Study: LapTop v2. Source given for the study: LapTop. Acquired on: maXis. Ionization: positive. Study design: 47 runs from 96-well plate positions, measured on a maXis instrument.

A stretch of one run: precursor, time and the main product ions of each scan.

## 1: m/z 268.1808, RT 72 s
250.1449(100)
185.0259(81)
126.9513(77)
193.0997(77)
235.0811(71)
248.1204(67)
249.1533(65)
229.2155(63)
173.0958(62)
229.0018(62)
202.1113(58)
243.0301(58)
123.0474(57)
249.1132(57)

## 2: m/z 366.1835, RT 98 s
183.0997(100)
207.0985(73)
209.0806(43)
311.1931(37)
295.0881(34)
208.0603(33)
125.0914(32)
205.0537(32)
181.0960(31)
249.0769(31)
329.0502(30)
143.1150(29)
276.0871(29)
207.0642(29)

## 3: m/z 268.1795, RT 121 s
203.0595(100)
210.1622(92)
235.0507(88)
157.9192(81)
221.1205(81)
228.0039(80)
249.0454(80)
207.0689(78)
218.8171(78)
82.9012(77)
246.1698(77)
229.2186(73)
208.1462(72)
123.0144(70)

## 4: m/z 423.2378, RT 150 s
223.0927(100)
225.1067(40)
139.0398(25)
224.0970(25)
225.0740(15)
205.0796(13)
227.0901(13)
237.1057(12)
199.9462(12)
227.1239(12)
183.9997(10)
209.0540(10)
184.9071(10)
331.0861(10)

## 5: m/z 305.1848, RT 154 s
137.0598(100)
122.0380(70)
152.0603(32)
141.0726(29)
153.0732(26)
181.0647(23)
94.0407(23)
165.0742(22)
213.0901(21)
170.0726(21)
123.0477(20)
107.0460(19)
135.0418(19)
95.9333(16)

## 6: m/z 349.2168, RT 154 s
125.0597(100)
139.0391(74)
153.0551(73)
127.0405(65)
185.0819(65)
110.0382(53)
154.0607(36)
111.0440(30)
170.0575(20)
126.0626(18)
109.0256(17)
202.0948(16)
67.9908(15)
155.0611(15)

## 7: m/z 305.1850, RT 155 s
137.0596(100)
122.0356(69)
94.0436(29)
181.0667(18)
152.0607(16)
165.0663(12)
170.0717(11)
153.0714(11)
157.0684(10)
123.0417(10)
111.8509(8)
117.0735(8)
138.0610(8)
200.0869(8)

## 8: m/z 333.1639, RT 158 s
167.0696(100)
137.0584(93)
122.0353(49)
152.0507(37)
123.0402(26)
227.0623(23)
183.0790(23)
255.0890(21)
240.0804(21)
168.0751(19)
153.0945(16)
182.0787(16)
248.0580(16)
103.0528(16)

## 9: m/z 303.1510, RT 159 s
137.0596(100)
122.0376(54)
94.0401(23)
153.0694(18)
152.0620(17)
181.0663(12)
138.0635(12)
197.0618(9)
169.0680(8)
165.0678(8)
241.0871(5)
95.0490(5)
170.0710(5)
123.0401(5)

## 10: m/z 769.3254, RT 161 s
139.0387(100)
185.0812(58)
291.0867(55)
147.0432(28)
123.0435(27)
501.1517(23)
165.0541(23)
207.0638(20)
273.0738(20)
179.0685(17)
137.0605(16)
186.0827(16)
292.0847(14)
140.0409(13)

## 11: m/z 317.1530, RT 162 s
182.0583(100)
194.0563(73)
179.0341(54)
178.0592(45)
163.0394(43)
167.0325(41)
166.0635(37)
139.0368(36)
197.0812(36)
233.0448(33)
155.0327(31)
235.0933(31)
170.0570(31)
151.0389(30)

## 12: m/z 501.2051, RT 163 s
471.1080(100)
283.1472(71)
137.0607(57)
317.0889(56)
281.1320(51)
207.0592(51)
369.1171(50)
140.9820(40)
171.0234(38)
307.1197(36)
185.0822(34)
229.0640(34)
153.0559(33)
299.1378(31)

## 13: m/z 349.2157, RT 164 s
153.0551(100)
185.0813(85)
154.0629(84)
125.0597(55)
139.0388(34)
110.0368(31)
111.0424(20)
170.0570(18)
127.0385(15)
155.0338(13)
186.0818(13)
155.0674(9)
95.0147(8)
193.0888(8)

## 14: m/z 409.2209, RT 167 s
223.0927(100)
183.0814(89)
209.0822(88)
241.1395(75)
132.0793(72)
407.2258(72)
278.1594(70)
194.0821(66)
66.0147(64)
171.1238(63)
240.0466(63)
210.0999(61)
159.0784(60)
166.9999(59)

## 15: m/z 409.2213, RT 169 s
241.1390(100)
407.1894(88)
124.0404(72)
391.1996(63)
133.0295(56)
204.0840(42)
254.0540(42)
267.1288(42)
139.0784(40)
175.0086(40)
199.0671(40)
176.0783(40)
121.0681(38)
151.0392(38)

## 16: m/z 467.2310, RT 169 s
251.1238(100)
283.1476(50)
281.1351(44)
279.1201(41)
239.1217(38)
181.0505(35)
252.1270(34)
267.1246(32)
267.1621(28)
265.1430(25)
281.1690(25)
241.0212(24)
153.0963(22)
193.0486(22)

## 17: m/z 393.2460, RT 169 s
209.0787(100)
151.0467(50)
205.0994(49)
120.0398(48)
268.0872(48)
225.0651(47)
148.1181(45)
346.2057(45)
160.0581(45)
189.0620(45)
212.0867(45)
174.0970(44)
137.1457(43)
179.0766(43)

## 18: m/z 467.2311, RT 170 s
251.1259(100)
283.1490(92)
106.0424(37)
281.1370(36)
181.0524(33)
137.0583(32)
149.0901(32)
282.1335(28)
251.0895(27)
287.1185(27)
223.1375(25)
279.1236(25)
447.2150(24)
137.0967(24)

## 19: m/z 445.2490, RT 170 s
265.1427(100)
175.0760(40)
193.0840(39)
159.0791(37)
105.0686(35)
183.1168(27)
217.1253(25)
147.0797(25)
159.1175(24)
199.1136(24)
247.1321(24)
266.1465(23)
201.1263(22)
187.1134(20)

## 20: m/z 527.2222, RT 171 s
283.1476(100)
284.1533(98)
267.1205(85)
525.2846(78)
220.0699(62)
465.1760(54)
269.1368(53)
267.1513(50)
329.0817(34)
265.1418(33)
467.1561(30)
281.1359(29)
313.1612(29)
383.1354(27)

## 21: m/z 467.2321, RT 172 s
283.1507(100)
281.1362(67)
467.2304(52)
223.0884(42)
181.0470(39)
284.1521(35)
449.1736(28)
279.1189(26)
267.0917(24)
263.1013(21)
219.0938(21)
267.1132(20)
165.0551(20)
85.0148(20)

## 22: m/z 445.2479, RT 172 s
265.1440(100)
193.0856(69)
247.1313(57)
145.1010(54)
175.0766(44)
147.0802(42)
159.0795(40)
187.1104(35)
199.1114(33)
158.0719(31)
133.1029(27)
229.1213(26)
105.0719(24)
111.0430(24)

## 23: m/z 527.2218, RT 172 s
283.1494(100)
525.2863(56)
281.1343(42)
265.1466(25)
267.1223(21)
267.0787(20)
465.1771(19)
321.0927(15)
268.1593(15)
220.0714(15)
363.1122(15)
267.1537(14)
269.1442(14)
291.1185(14)

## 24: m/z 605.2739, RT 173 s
365.1366(100)
307.1619(83)
395.1286(71)
267.1608(68)
241.0860(64)
221.0912(54)
140.0792(53)
163.1167(53)
447.1490(51)
152.0549(49)
249.1869(49)
182.0493(46)
373.1508(46)
443.1622(46)

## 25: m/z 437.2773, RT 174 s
251.1264(100)
181.0494(78)
124.0400(68)
139.0395(54)
209.0816(53)
235.1119(45)
253.1436(45)
391.1851(45)
221.0777(42)
175.1165(40)
205.0993(40)
239.1230(40)
91.0137(39)
151.1269(39)

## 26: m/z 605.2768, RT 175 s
265.1367(100)
283.1572(82)
395.1222(76)
249.1174(75)
267.1577(75)
267.0853(75)
417.1168(71)
207.1026(68)
149.0294(59)
181.0558(59)
247.1319(59)
197.0074(51)
265.0775(51)
110.0370(50)

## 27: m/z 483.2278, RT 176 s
481.2650(100)
265.0888(24)
297.1161(23)
239.1282(19)
297.1673(18)
135.0810(18)
181.0506(18)
165.0524(16)
122.0381(16)
194.0652(15)
223.0928(14)
323.1559(14)
137.0637(13)
279.2318(13)

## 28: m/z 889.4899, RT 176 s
265.1440(100)
247.1332(21)
266.1461(16)
193.0871(11)
187.1121(8)
217.1220(7)
248.1324(6)
111.0416(6)
181.0524(5)
229.1225(5)
467.1881(5)
194.0945(5)
235.1335(5)
201.1256(5)

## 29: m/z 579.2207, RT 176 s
265.1428(100)
417.1493(48)
123.0410(39)
187.1111(38)
333.1445(38)
169.0948(37)
173.0676(35)
338.1319(32)
249.1128(31)
147.0407(29)
167.0685(29)
225.9819(29)
283.1501(28)
287.0470(28)

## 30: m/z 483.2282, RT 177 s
481.2645(100)
283.1539(41)
265.0863(21)
167.0765(20)
137.0599(19)
209.0949(18)
297.1146(18)
281.1440(17)
282.1355(17)
189.0483(16)
297.1624(16)
123.0420(15)
299.1554(14)
239.1196(14)

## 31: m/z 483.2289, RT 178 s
481.2578(100)
137.0593(67)
281.1404(22)
222.0729(21)
122.0355(18)
221.0625(17)
181.0509(16)
267.1559(16)
265.0924(16)
154.0746(15)
165.0692(14)
135.0831(13)
190.0628(13)
253.0880(13)

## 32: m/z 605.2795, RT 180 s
590.2035(100)
324.1462(88)
365.1375(87)
103.0542(72)
207.1406(67)
354.1936(67)
172.1320(66)
367.2280(64)
447.1837(63)
289.1000(62)
349.2091(62)
491.1816(62)
109.0276(60)
172.9914(60)

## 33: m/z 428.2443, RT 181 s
184.0737(100)
125.0012(21)
104.1067(20)
233.1120(17)
173.0963(15)
271.1219(13)
221.1148(13)
181.0659(12)
267.1546(10)
201.0881(9)
203.0313(9)
89.1077(9)
107.0619(9)
108.0869(9)

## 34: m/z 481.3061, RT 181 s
137.0615(100)
166.0731(42)
133.0639(40)
265.0819(39)
267.1555(38)
194.0730(36)
187.0742(34)
224.0845(31)
205.0616(31)
297.1135(31)
135.0470(30)
211.0742(30)
151.0402(28)
179.0290(27)

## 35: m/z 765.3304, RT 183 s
603.2070(100)
604.2112(42)
441.1495(32)
249.1169(22)
563.1835(19)
185.0401(17)
539.1996(17)
602.1951(17)
297.1243(15)
449.1562(15)
383.2062(14)
219.0989(14)
309.1865(14)
337.1526(13)

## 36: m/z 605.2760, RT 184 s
365.1378(100)
267.1541(78)
323.1466(66)
397.1310(60)
307.1497(59)
325.1739(58)
357.1128(58)
279.1304(54)
590.1868(48)
309.1724(48)
247.1288(42)
109.1044(42)
235.0936(42)
319.0685(42)

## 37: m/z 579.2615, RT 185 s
167.0705(100)
181.0501(41)
173.0596(29)
417.1538(28)
249.1112(24)
387.1427(23)
145.0636(18)
233.0810(17)
229.0172(14)
205.0826(13)
335.1595(12)
168.0727(11)
265.1339(11)
339.1805(10)

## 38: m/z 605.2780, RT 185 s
249.1066(100)
167.0705(96)
181.0526(76)
365.1383(66)
405.1220(66)
337.1595(65)
339.1867(65)
398.1324(63)
415.1364(63)
365.1946(62)
250.1138(61)
321.1552(61)
397.1260(60)
359.1714(57)

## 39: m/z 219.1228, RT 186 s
174.0689(100)
128.0616(75)
115.0538(63)
131.0495(59)
145.0648(49)
157.0661(48)
158.0715(43)
141.0710(43)
129.0676(30)
173.0582(29)
201.0883(28)
189.0880(27)
159.0433(23)
127.0555(21)

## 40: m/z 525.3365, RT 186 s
181.0484(100)
219.1004(95)
189.0891(61)
281.1342(56)
151.0419(54)
267.1636(44)
283.1487(42)
161.1064(41)
265.1353(38)
377.1912(29)
237.1195(29)
174.0696(28)
225.1087(27)
148.0455(26)

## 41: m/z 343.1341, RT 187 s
181.0506(100)
105.0314(43)
341.1917(30)
212.0763(28)
140.0472(27)
152.0610(26)
105.0699(24)
108.0211(20)
123.0096(16)
104.1255(16)
125.0607(16)
200.1345(16)
193.1302(16)
323.2020(16)

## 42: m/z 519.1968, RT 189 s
189.0903(100)
219.0987(76)
157.0626(48)
151.0400(48)
302.1009(45)
161.0607(41)
323.1373(38)
291.1169(36)
181.0456(35)
275.0865(35)
279.1087(34)
96.9015(34)
281.1402(33)
159.0822(32)

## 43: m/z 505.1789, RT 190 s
162.0294(100)
181.0493(81)
265.1373(80)
293.1255(69)
177.1633(62)
267.1517(62)
261.1120(55)
195.1713(53)
275.1327(51)
365.0870(50)
191.0739(45)
266.8835(45)
137.0608(43)
245.1411(43)

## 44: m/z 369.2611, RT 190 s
367.2061(100)
236.1390(64)
351.2126(51)
367.1674(48)
148.0497(47)
162.0658(46)
116.0664(44)
181.0435(40)
165.0677(36)
149.0570(35)
136.0493(33)
218.1290(30)
50.0368(28)
112.9955(28)

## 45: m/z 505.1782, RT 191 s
265.1405(100)
181.0496(82)
133.0998(76)
137.0959(65)
191.1420(65)
265.1015(62)
267.1552(52)
365.0856(51)
121.0979(50)
323.1340(40)
107.0850(39)
163.1470(39)
263.1271(38)
267.1165(35)

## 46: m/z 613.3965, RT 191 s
181.0492(100)
353.1951(50)
351.1795(27)
325.0773(23)
369.2224(23)
297.1636(17)
367.2111(17)
199.0539(17)
383.2002(16)
182.0527(15)
137.0619(13)
337.1048(13)
265.1405(13)
355.2061(12)

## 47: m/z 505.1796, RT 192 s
267.1580(100)
181.0483(78)
133.1022(72)
137.0970(58)
265.1406(29)
209.1476(28)
121.1028(27)
149.1323(27)
311.0986(25)
134.1066(24)
123.0829(21)
261.1103(21)
135.0806(20)
107.0838(20)

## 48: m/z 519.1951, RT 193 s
267.1627(100)
323.1394(42)
251.1250(37)
310.1453(32)
167.0675(31)
265.1422(30)
293.1206(30)
299.1020(28)
181.0492(27)
281.1367(27)
279.1181(26)
277.1423(23)
193.0704(22)
503.7020(22)

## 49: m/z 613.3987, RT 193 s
367.1755(100)
181.0495(91)
367.2083(56)
369.2222(54)
267.1566(50)
249.1147(29)
353.1914(29)
193.0834(24)
110.0366(24)
369.1766(23)
335.1498(23)
197.0773(21)
177.0560(19)
149.0624(19)

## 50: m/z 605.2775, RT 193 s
267.1537(100)
443.1650(82)
291.1197(62)
307.1465(56)
181.0526(47)
442.1622(47)
249.1158(43)
365.1339(40)
339.1823(39)
303.1254(35)
367.2148(34)
325.2062(33)
257.0804(29)
279.1720(28)

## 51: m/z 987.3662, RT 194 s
505.1323(100)
506.1344(21)
181.0498(11)
507.1346(8)
365.0812(4)
249.1123(3)
407.2214(3)
151.0392(3)
475.1162(3)
489.1480(2)
508.1367(2)

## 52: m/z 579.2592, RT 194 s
181.0510(100)
167.0687(92)
267.1560(75)
387.1446(40)
577.2205(35)
165.0529(25)
173.0644(24)
233.0776(23)
151.0390(21)
249.1460(19)
418.1549(18)
579.2651(18)
268.1574(17)
337.1585(17)

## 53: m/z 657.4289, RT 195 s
181.0497(100)
151.0398(39)
163.0710(32)
137.0613(30)
267.1572(29)
175.0736(22)
325.1988(18)
297.0316(18)
369.2185(17)
219.0968(17)
401.1054(17)
153.0545(15)
177.0533(15)
351.1880(15)

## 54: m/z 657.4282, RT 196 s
181.0483(100)
151.0398(56)
267.1546(44)
657.4362(36)
153.0570(33)
295.0949(32)
137.0606(30)
279.1630(30)
149.0635(28)
163.0732(28)
193.0806(28)
301.0930(27)
122.0702(24)
352.1847(24)

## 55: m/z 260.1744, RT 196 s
160.0611(100)
172.0616(51)
188.0554(39)
186.0794(20)
173.0687(17)
189.0650(15)
145.0506(15)
145.0174(12)
106.0408(12)
119.0351(11)
161.0105(8)
161.0630(7)
215.1267(7)
227.1313(7)

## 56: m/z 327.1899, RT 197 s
122.0360(100)
137.0607(69)
163.0742(64)
103.0559(49)
94.0418(40)
131.0872(34)
175.0837(30)
115.0541(28)
249.0898(27)
91.0556(26)
104.0576(26)
195.0975(26)
207.0846(26)
181.0509(26)

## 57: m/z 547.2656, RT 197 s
267.1576(100)
305.1350(71)
307.1560(49)
181.0491(47)
291.1257(29)
313.1082(29)
205.0910(27)
167.0714(26)
268.1637(26)
359.1527(25)
153.0275(24)
150.0314(24)
107.0496(23)
165.0681(23)

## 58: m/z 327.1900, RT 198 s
137.0599(100)
122.0368(65)
144.0598(60)
103.0537(50)
145.0612(36)
151.0739(27)
116.0600(25)
157.0686(25)
162.0619(25)
135.0825(24)
128.0594(24)
109.0632(24)
190.0873(23)
117.0723(23)

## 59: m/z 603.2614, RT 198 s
137.0596(100)
441.1519(98)
181.0469(96)
440.1433(88)
319.1220(65)
167.0679(58)
191.1373(51)
197.0780(51)
442.1545(47)
225.0711(47)
403.1193(46)
207.0651(44)
331.1172(43)
339.1785(42)

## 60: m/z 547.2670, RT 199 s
267.1554(100)
307.1591(95)
301.1045(54)
305.1355(53)
285.1306(47)
181.0535(46)
391.1755(44)
303.1150(43)
112.1497(36)
310.0927(36)
255.0725(34)
155.0895(34)
210.0846(33)
250.0572(33)

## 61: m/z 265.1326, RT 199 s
115.0549(100)
190.0636(71)
173.0609(55)
217.0861(42)
145.0645(40)
156.0564(37)
117.0710(31)
102.0467(26)
130.0402(24)
175.0395(24)
128.0642(24)
147.0449(23)
103.0545(21)
131.0480(16)

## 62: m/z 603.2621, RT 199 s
181.0498(100)
440.1436(62)
167.0679(61)
185.0417(40)
331.1269(39)
341.1551(38)
441.1551(38)
165.0533(37)
285.1242(35)
197.0830(34)
163.0458(32)
319.1151(31)
337.1665(30)
117.0727(27)

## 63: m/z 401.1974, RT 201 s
217.0871(100)
315.0843(74)
156.0568(62)
208.0509(54)
167.0706(52)
219.0793(42)
187.0799(41)
291.0976(38)
271.0931(35)
331.1208(35)
202.0668(32)
263.1072(31)
144.0579(30)
205.0860(28)

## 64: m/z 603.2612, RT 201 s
181.0505(100)
440.1405(80)
441.1519(80)
185.0419(52)
167.0719(49)
197.0793(40)
137.0582(33)
425.1225(32)
341.1955(31)
426.1217(29)
165.0558(29)
367.2120(25)
331.1175(24)
442.1501(23)

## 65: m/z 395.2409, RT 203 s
167.0691(100)
393.1796(74)
124.0512(64)
105.0702(42)
115.0551(41)
185.1136(34)
137.0582(33)
279.1522(31)
292.1445(30)
142.1059(28)
201.0163(28)
129.0768(27)
131.0533(27)
286.8225(27)

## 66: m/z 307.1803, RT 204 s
289.1394(100)
109.0638(88)
223.0739(63)
154.0822(61)
219.0588(59)
264.1461(59)
105.0698(57)
108.0188(55)
178.0850(55)
305.1300(55)
159.0360(52)
131.0941(51)
117.0671(50)
136.1092(49)

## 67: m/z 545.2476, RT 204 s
181.0495(100)
307.1514(79)
111.0469(22)
121.0967(17)
263.1193(16)
291.1142(16)
297.1279(16)
283.1551(15)
183.0677(15)
309.1745(14)
267.1539(14)
373.1165(14)
538.7409(13)
247.0978(13)

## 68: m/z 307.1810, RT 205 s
105.0692(100)
289.1423(70)
147.0068(55)
162.0542(54)
205.1249(54)
249.0957(53)
256.0610(50)
139.0549(47)
206.0573(47)
218.0531(47)
89.0176(46)
134.0948(46)
143.0888(46)
271.8281(45)

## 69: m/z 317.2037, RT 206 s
107.0497(100)
167.0327(31)
133.0641(30)
161.0983(24)
108.0525(23)
165.0183(22)
105.0725(13)
117.0154(13)
115.0554(11)
161.0609(11)
115.0127(11)
93.0684(10)
143.0484(10)
168.1454(10)

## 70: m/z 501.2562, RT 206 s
247.0881(100)
163.1014(86)
181.0475(80)
137.0574(78)
152.0818(76)
173.0699(74)
313.1466(74)
265.1392(72)
285.1073(70)
219.1322(64)
311.1450(63)
147.0479(59)
402.8916(59)
151.0487(58)

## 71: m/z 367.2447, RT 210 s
349.1984(100)
365.1909(38)
249.1440(31)
107.0474(28)
150.0709(27)
350.2024(22)
119.0895(21)
250.1513(20)
137.0525(20)
219.1114(20)
307.1475(20)
233.0793(19)
185.1450(19)
277.1751(19)

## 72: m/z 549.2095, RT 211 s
547.1809(100)
291.1179(86)
281.1790(83)
307.1527(76)
365.1353(75)
267.1580(69)
207.0655(53)
365.1898(47)
181.0509(44)
303.1288(44)
307.1828(43)
163.0708(41)
311.1932(39)
183.0461(36)

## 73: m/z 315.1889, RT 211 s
107.0488(100)
133.0631(19)
105.0701(16)
108.0521(11)
103.0532(11)
115.0543(11)
237.0877(8)
219.0813(6)
154.0796(6)
191.0835(5)
210.0442(5)
240.1563(5)
112.0760(4)
177.0665(4)

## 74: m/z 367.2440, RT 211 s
349.1959(100)
365.1921(98)
251.1272(56)
185.1147(33)
135.0825(32)
196.1042(30)
305.1992(27)
145.0988(25)
181.0456(25)
263.1224(24)
207.1349(24)
94.9793(20)
123.1204(20)
221.1119(20)

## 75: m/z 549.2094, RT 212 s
181.0505(100)
181.0735(85)
365.1437(80)
307.1598(61)
259.1158(60)
191.1024(58)
137.0588(54)
366.1339(51)
367.2099(49)
309.1651(47)
291.1212(47)
367.1718(47)
371.1096(47)
464.2885(46)

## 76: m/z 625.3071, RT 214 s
181.0495(100)
182.0526(18)
265.1428(11)
153.0540(7)
205.1291(7)
199.1081(7)
140.0485(6)
199.0601(6)
105.0684(5)
266.1518(5)
129.0707(5)
175.1122(5)
151.0370(5)
151.0803(5)

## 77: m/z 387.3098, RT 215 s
205.1317(100)
178.1206(23)
206.1346(11)

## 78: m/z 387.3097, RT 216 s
205.1311(100)
178.1205(27)
206.1343(11)
179.1250(4)

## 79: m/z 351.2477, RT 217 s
333.2090(100)
349.1642(99)
177.0876(89)
235.0919(88)
349.1995(69)
167.0692(63)
251.1276(57)
334.2123(56)
236.1008(53)
64.9558(47)
272.1889(44)
293.1715(44)
187.8008(43)
207.0690(43)

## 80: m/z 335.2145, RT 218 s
181.0620(100)
224.1381(80)
127.1151(71)
155.0429(68)
186.0960(68)
290.9286(67)
226.2120(66)
237.0551(66)
155.0883(65)
47.0227(63)
164.0772(63)
235.0783(63)
286.0986(62)
94.0455(61)

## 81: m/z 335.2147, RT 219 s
167.0737(100)
175.0295(82)
205.1277(75)
194.1180(71)
105.0712(70)
127.0612(67)
210.0757(67)
122.0360(66)
319.1962(66)
112.9893(65)
117.0734(63)
118.0825(63)
183.0916(63)
239.9910(63)

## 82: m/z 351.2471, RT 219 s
235.0929(100)
333.1650(48)
333.2039(40)
349.1954(36)
236.0997(35)
179.0798(32)
173.0933(31)
332.2265(27)
349.1666(26)
220.1458(25)
257.9098(25)
106.0671(24)
248.1111(24)
327.7005(24)

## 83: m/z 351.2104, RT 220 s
351.2139(100)
235.0940(20)
349.1978(12)
349.1613(10)
293.1309(9)
129.0719(7)
189.0945(6)
277.1058(6)
103.0568(5)
110.9649(5)
223.0585(5)
247.1003(5)
123.0121(5)
124.1395(5)

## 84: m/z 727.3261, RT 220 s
725.2381(100)
167.0695(34)
367.2088(31)
177.0932(24)
351.1786(24)
336.2019(23)
383.1397(23)
381.2088(22)
129.0709(22)
365.1924(20)
137.0624(20)
387.2409(18)
207.1185(18)
235.0932(18)

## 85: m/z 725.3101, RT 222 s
131.0852(100)
237.1505(54)
323.1807(51)
283.0822(50)
489.1431(49)
91.0544(49)
205.1276(49)
174.1010(48)
303.1076(45)
295.1512(42)
433.2919(41)
195.0988(41)
297.1435(41)
178.8516(40)

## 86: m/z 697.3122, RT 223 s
181.0501(100)
695.2396(55)
151.0374(51)
167.0690(47)
137.0610(39)
197.0769(34)
133.0614(33)
121.0657(32)
249.1477(32)
193.0874(32)
397.2233(32)
263.1638(30)
131.0878(30)
203.1169(30)

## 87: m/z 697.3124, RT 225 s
181.0500(100)
695.2354(34)
151.0371(31)
187.1074(31)
184.0764(31)
182.0523(30)
149.0599(29)
129.0675(28)
695.3495(28)
163.0720(27)
177.0927(26)
307.1926(26)
351.1846(26)
169.0964(25)

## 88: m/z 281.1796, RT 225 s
107.0481(100)
133.0670(35)
119.0839(22)
147.0784(22)
161.0924(22)
105.0705(20)
279.1559(19)
131.0472(17)
193.0665(16)
124.1329(16)
132.0576(16)
136.8267(15)
175.1215(13)
139.0758(13)

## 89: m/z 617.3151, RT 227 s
335.0893(100)
351.2148(93)
131.0861(87)
275.0807(77)
107.0493(73)
377.1604(68)
339.1331(65)
349.2039(64)
321.1746(60)
181.0472(58)
199.1062(58)
277.1320(52)
151.0755(50)
317.1141(50)

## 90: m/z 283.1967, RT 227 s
107.0491(100)
108.0508(35)
165.0708(13)
147.0816(10)
195.0932(10)
133.0619(7)
52.9982(6)
182.1001(6)
119.0842(6)
153.0677(6)
211.0799(6)
130.0758(6)
143.0929(6)
166.0708(6)

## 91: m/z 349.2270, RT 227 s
144.0562(100)
347.1864(76)
153.0962(62)
293.1714(57)
168.0344(55)
145.1012(51)
160.0504(51)
207.1462(50)
134.0397(49)
263.1802(49)
173.1378(48)
338.1205(48)
130.0735(47)
152.8748(47)
